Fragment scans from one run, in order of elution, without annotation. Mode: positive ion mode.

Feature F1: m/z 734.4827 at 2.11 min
<MZ>225.0537 221.8345 221.8139 199.8085 185.1593 184.1662 183.1627 147.1855 119.8702 106.1285 74.0971</MZ>
<y>4 4 6 3 49 5 54 12 5 4 100</y>

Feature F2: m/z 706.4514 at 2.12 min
<MZ>400.4427 185.1598 183.1623 147.1862 74.9593 74.0970</MZ>
<y>6 44 50 10 5 100</y>

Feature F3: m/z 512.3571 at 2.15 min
<MZ>434.4993 303.3214 227.2077 216.8519 216.8249 185.1585 183.1623 164.8547 152.1719 147.1858 77.9165 74.0970</MZ>
<y>4 8 4 13 16 8 36 4 4 5 4 100</y>

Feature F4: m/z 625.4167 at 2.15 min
<MZ>439.2462 303.3187 267.2766 245.1175 216.9566 216.9297 185.1589 183.1623 147.1856 131.9148 102.9427 98.9903 74.0970</MZ>
<y>7 10 6 5 15 23 39 26 12 5 5 5 100</y>

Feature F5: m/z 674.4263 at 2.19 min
<MZ>663.6788 293.0300 292.2280 260.0311 218.1230 218.0976 185.1597 183.1623 147.1859 93.1235 74.0971</MZ>
<y>7 6 8 6 19 10 12 81 20 5 100</y>

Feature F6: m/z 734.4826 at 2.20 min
<MZ>303.3371 269.8357 212.7524 185.1592 183.1624 147.1855 86.9105 82.1162 74.0970</MZ>
<y>4 4 4 47 51 16 4 3 100</y>

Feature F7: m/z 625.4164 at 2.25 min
<MZ>394.8160 390.7184 303.3399 216.9442 185.1594 183.1626 147.1856 74.0971</MZ>
<y>5 6 11 40 37 27 7 100</y>

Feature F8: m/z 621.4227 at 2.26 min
<MZ>185.1595 183.1623 147.1855 74.0970</MZ>
<y>13 59 10 100</y>

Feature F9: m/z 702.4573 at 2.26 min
<MZ>303.3204 292.2292 216.9652 185.1595 183.1624 147.1854 74.0970</MZ>
<y>5 7 16 18 91 14 100</y>

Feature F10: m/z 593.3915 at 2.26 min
<MZ>185.1595 183.1622 147.1854 74.0970</MZ>
<y>11 57 9 100</y>

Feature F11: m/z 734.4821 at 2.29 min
<MZ>426.7957 417.4104 406.2577 379.7096 362.0839 303.3339 294.2239 210.7793 185.1597 183.1623 151.9471 147.1858 75.1001 74.0970</MZ>
<y>3 4 4 4 3 6 5 4 56 56 4 19 3 100</y>

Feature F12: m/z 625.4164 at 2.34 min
<MZ>431.0080 303.3403 185.1592 183.1618 170.8300 147.1855 131.0601 74.0970 51.9280</MZ>
<y>6 7 38 24 6 12 6 100 5</y>

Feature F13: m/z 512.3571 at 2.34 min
<MZ>407.2960 185.1590 183.1630 147.1856 74.0970</MZ>
<y>3 10 24 6 100</y>

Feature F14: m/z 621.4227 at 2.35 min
<MZ>185.1588 183.1624 147.1857 74.0970</MZ>
<y>13 55 9 100</y>

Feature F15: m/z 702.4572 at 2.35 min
<MZ>303.3313 292.2288 216.9666 216.9406 185.1594 183.1624 147.1857 74.0970</MZ>
<y>5 4 9 9 18 100 15 97</y>

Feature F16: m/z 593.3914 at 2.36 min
<MZ>223.9011 185.1597 183.1623 147.1855 74.0970</MZ>
<y>3 17 57 12 100</y>

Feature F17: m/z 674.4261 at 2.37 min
<MZ>495.3308 295.2306 292.2299 218.1008 185.1596 183.1626 147.1858 126.8288 74.0971 63.0456</MZ>
<y>5 5 6 19 12 80 16 5 100 5</y>

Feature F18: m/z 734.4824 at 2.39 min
<MZ>634.3770 605.8039 294.2253 272.1857 185.1591 183.1626 147.1859 96.9824 74.0970</MZ>
<y>5 4 5 5 57 55 19 4 100</y>

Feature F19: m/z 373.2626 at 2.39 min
<MZ>183.1626 147.1857 80.8803 74.0970 69.0132 62.0592 53.9117</MZ>
<y>13 10 4 100 5 4 4</y>

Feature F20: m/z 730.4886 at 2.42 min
<MZ>401.2959 292.2282 185.1595 183.1624 147.1853 74.0970</MZ>
<y>4 5 17 92 14 100</y>

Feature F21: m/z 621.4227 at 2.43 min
<MZ>218.2524 185.1595 183.1624 147.1857 74.0971</MZ>
<y>4 13 53 12 100</y>

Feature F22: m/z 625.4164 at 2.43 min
<MZ>519.3041 303.3282 299.8750 286.2151 185.1595 183.1622 147.1845 120.9251 74.0971</MZ>
<y>6 8 6 6 41 27 8 6 100</y>

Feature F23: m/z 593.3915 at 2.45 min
<MZ>223.8947 185.1593 183.1624 147.1854 74.0970</MZ>
<y>4 13 51 10 100</y>

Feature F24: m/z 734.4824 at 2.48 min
<MZ>731.5798 711.5353 324.7654 185.1591 183.1624 169.9405 147.1858 74.0970 59.0378</MZ>
<y>4 5 4 53 60 4 15 100 3</y>

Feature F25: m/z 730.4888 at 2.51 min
<MZ>403.2945 294.2255 292.2294 185.1593 183.1623 147.1855 74.0971</MZ>
<y>3 3 5 15 85 13 100</y>

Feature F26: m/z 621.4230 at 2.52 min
<MZ>216.8431 185.1592 183.1624 147.1858 74.0971</MZ>
<y>7 11 50 10 100</y>

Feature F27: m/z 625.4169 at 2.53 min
<MZ>500.3395 489.1531 445.4961 396.4863 303.3393 260.0188 185.1592 183.1619 151.9757 74.0971 74.0226</MZ>
<y>5 5 5 6 7 5 38 18 5 100 5</y>

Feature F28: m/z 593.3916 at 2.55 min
<MZ>303.3391 223.8985 185.1592 183.1623 147.1861 74.0970</MZ>
<y>3 3 13 57 11 100</y>

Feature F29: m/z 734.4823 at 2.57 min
<MZ>532.4293 454.4532 218.0968 185.1596 184.1650 183.1624 147.1857 74.0971</MZ>
<y>4 4 16 51 4 54 12 100</y>

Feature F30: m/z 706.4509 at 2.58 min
<MZ>268.7045 185.1590 183.1619 147.1865 74.0971 68.9628 57.0639</MZ>
<y>7 51 46 11 100 5 6</y>

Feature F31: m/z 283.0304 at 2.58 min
<MZ>268.9787 266.9996 189.8566 89.0601</MZ>
<y>100 15 8 29</y>

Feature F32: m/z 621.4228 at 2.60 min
<MZ>185.1596 183.1623 147.1857 74.0970</MZ>
<y>13 51 11 100</y>

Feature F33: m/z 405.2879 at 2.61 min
<MZ>303.3125 185.1591 183.1621 147.1855 75.1000 74.0970</MZ>
<y>5 10 5 4 3 100</y>

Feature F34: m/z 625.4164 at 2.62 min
<MZ>559.7220 243.1227 224.2019 185.1594 183.1620 147.1855 74.0970</MZ>
<y>6 5 8 38 26 14 100</y>

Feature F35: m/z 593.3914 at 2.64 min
<MZ>303.3239 216.9434 185.1591 183.1622 147.1852 74.0970</MZ>
<y>4 18 17 59 11 100</y>

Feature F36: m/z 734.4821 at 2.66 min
<MZ>484.8498 312.2228 218.1081 185.1592 183.1622 147.1854 74.0970</MZ>
<y>4 4 19 60 61 15 100</y>

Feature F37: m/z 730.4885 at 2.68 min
<MZ>401.2934 292.2273 217.0778 185.1592 183.1624 147.1857 74.0970</MZ>
<y>3 4 8 19 90 13 100</y>

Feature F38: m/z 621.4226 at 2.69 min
<MZ>185.1591 183.1624 147.1857 74.0970</MZ>
<y>11 50 9 100</y>

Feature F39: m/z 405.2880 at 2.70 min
<MZ>303.3236 185.1594 183.1624 74.0970</MZ>
<y>4 11 4 100</y>

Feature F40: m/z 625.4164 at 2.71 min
<MZ>250.1183 224.1917 185.1591 183.1622 74.0970 73.9030</MZ>
<y>6 6 39 30 100 5</y>

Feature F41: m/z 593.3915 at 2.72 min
<MZ>303.3289 216.9501 216.9241 185.1594 183.1622 147.1858 74.0970</MZ>
<y>5 6 10 15 56 13 100</y>

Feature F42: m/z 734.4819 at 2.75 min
<MZ>294.2243 268.9399 222.8810 185.1595 183.1623 147.1854 74.0970</MZ>
<y>4 4 4 49 50 13 100</y>

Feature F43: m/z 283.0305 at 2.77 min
<MZ>269.0044 268.9776 266.9997 133.0852 89.0605 74.0970 70.0374</MZ>
<y>10 100 21 11 25 15 10</y>

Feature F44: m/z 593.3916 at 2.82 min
<MZ>185.1592 183.1625 147.1855 74.0971</MZ>
<y>13 57 7 100</y>

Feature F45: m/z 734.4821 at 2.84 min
<MZ>294.2241 222.8814 185.1592 183.1625 147.1857 74.0970</MZ>
<y>5 5 60 61 10 100</y>

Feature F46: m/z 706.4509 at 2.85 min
<MZ>303.3189 201.8891 185.1594 183.1624 147.1850 74.0971</MZ>
<y>7 6 68 43 15 100</y>

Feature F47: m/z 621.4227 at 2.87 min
<MZ>185.1589 183.1624 147.1858 74.0970</MZ>
<y>12 53 11 100</y>

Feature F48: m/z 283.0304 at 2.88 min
<MZ>268.9783 266.9987 89.0602 87.0720 83.0145 74.0972 65.8867</MZ>
<y>100 12 26 9 10 14 10</y>

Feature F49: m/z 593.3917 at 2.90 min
<MZ>303.3232 216.8342 185.1596 183.1624 147.1861 74.0971</MZ>
<y>6 17 14 50 11 100</y>

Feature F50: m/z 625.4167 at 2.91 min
<MZ>469.2691 467.4195 284.1936 224.2010 185.1598 183.1621 147.1853 126.9277 90.0588 74.0970 61.9779</MZ>
<y>5 5 5 8 39 23 10 5 5 100 5</y>

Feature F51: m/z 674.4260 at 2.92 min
<MZ>519.3704 451.9743 407.8273 303.3236 259.0675 218.1048 185.1590 183.1625 175.9511 168.8689 147.1853 74.0971 65.0493 55.0531</MZ>
<y>6 7 6 9 5 31 23 77 7 6 14 100 5 5</y>

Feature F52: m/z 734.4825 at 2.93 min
<MZ>644.1059 549.3386 283.7052 185.1596 183.1624 147.1861 114.8427 96.1198 76.0133 75.1006 74.0970</MZ>
<y>4 3 4 50 48 10 3 3 3 5 100</y>

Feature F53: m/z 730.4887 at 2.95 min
<MZ>401.2951 294.2260 292.2279 185.1590 183.1624 147.1858 74.0970</MZ>
<y>3 4 5 19 91 16 100</y>

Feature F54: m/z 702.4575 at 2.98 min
<MZ>303.3263 292.2270 217.0647 185.1595 183.1623 147.1858 74.0971</MZ>
<y>6 6 14 21 100 13 96</y>

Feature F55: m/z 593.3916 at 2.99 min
<MZ>221.9596 185.1589 183.1624 147.1853 74.0971</MZ>
<y>5 18 62 13 100</y>

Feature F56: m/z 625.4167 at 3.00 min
<MZ>342.7410 303.3288 224.1999 185.1592 183.1624 147.1855 74.0971</MZ>
<y>4 5 7 29 32 8 100</y>

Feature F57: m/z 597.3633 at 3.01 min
<MZ>444.3086 231.0501 185.1593 183.1624 150.0609 74.0971</MZ>
<y>7 5 17 16 5 100</y>

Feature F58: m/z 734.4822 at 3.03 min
<MZ>713.1798 403.2881 324.8881 222.8990 222.8776 185.1594 184.1631 183.1624 147.1857 90.9416 75.1001 74.0970</MZ>
<y>4 4 5 4 5 57 4 58 12 4 4 100</y>

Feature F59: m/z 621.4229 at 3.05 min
<MZ>185.1594 183.1624 147.1853 74.0971</MZ>
<y>13 47 9 100</y>

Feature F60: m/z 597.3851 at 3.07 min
<MZ>477.2008 185.1595 183.1627 147.1863 89.9658 79.9460 74.0970 59.0052 58.0261</MZ>
<y>7 28 18 9 7 6 100 6 6</y>

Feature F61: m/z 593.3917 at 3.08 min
<MZ>303.3295 221.9585 185.1596 183.1624 147.1857 74.0970</MZ>
<y>4 5 12 56 11 100</y>

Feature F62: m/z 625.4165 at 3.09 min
<MZ>317.3266 303.3130 216.8194 185.1590 183.1624 156.0460 147.1855 133.9667 74.0971</MZ>
<y>5 10 36 30 22 4 8 5 100</y>

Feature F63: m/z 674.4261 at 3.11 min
<MZ>304.3156 303.3173 218.0958 194.0648 185.1598 183.1626 180.0045 147.1857 137.8879 127.9719 74.0970</MZ>
<y>6 9 24 6 20 100 6 16 7 6 94</y>

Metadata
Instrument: Q Exactive HF
Run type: blank
Method: LC-MS/MS positive mode, Q Exactive HF
Title: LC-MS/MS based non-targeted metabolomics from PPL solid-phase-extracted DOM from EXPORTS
